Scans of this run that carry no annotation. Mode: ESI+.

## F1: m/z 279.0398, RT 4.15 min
80.948[90], 155.013[20], 279.040[100]

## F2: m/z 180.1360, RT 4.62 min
56.965[100], 97.991[27], 113.964[8], 116.002[33], 131.974[3], 134.013[17]

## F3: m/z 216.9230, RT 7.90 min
80.948[100], 90.977[26], 102.055[6]

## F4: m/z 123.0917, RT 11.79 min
72.937[1], 82.065[2], 123.092[100]

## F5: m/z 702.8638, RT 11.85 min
90.977[39], 158.964[48], 226.952[100], 294.940[5], 362.927[14]

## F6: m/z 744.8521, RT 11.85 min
64.978[46], 90.977[8], 158.964[4], 200.952[100], 226.952[6], 336.927[26], 404.918[7], 661.187[3]

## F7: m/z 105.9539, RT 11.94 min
60.987[7], 64.928[99], 78.997[15], 97.008[100], 99.003[15]

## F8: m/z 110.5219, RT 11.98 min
72.937[4], 77.999[21], 87.004[100], 88.004[46], 90.948[4], 96.009[5], 97.010[16]

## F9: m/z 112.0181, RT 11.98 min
70.942[100], 88.004[5], 88.952[70], 89.002[83], 98.007[41], 106.963[18]

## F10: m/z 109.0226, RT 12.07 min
67.935[100], 68.943[4], 72.937[3], 77.001[10], 85.946[6], 86.007[60], 90.948[3], 95.012[5], 103.956[4]

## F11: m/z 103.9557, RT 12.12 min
58.066[4], 60.987[5], 62.929[50], 78.997[14], 97.008[100], 99.003[9]

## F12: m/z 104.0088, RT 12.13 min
58.066[4], 60.958[3], 60.987[5], 62.929[55], 78.997[15], 97.008[100], 99.003[9]

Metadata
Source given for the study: environmental samples
Mass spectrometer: Q Exactive
Study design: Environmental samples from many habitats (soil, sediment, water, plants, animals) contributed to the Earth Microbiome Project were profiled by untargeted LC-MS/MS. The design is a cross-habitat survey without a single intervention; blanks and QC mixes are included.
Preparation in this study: Extraction in 7:3 MeOH:water (bulk) or 9:1 ethanol:water (swabs), Oasis HLB SPE, Vanquish UHPLC Kinetex C18, Q Exactive positive-mode DDA.
Sample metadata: method: C18 reversed-phase, positive mode, Q Exactive DDA; material: soil
Study: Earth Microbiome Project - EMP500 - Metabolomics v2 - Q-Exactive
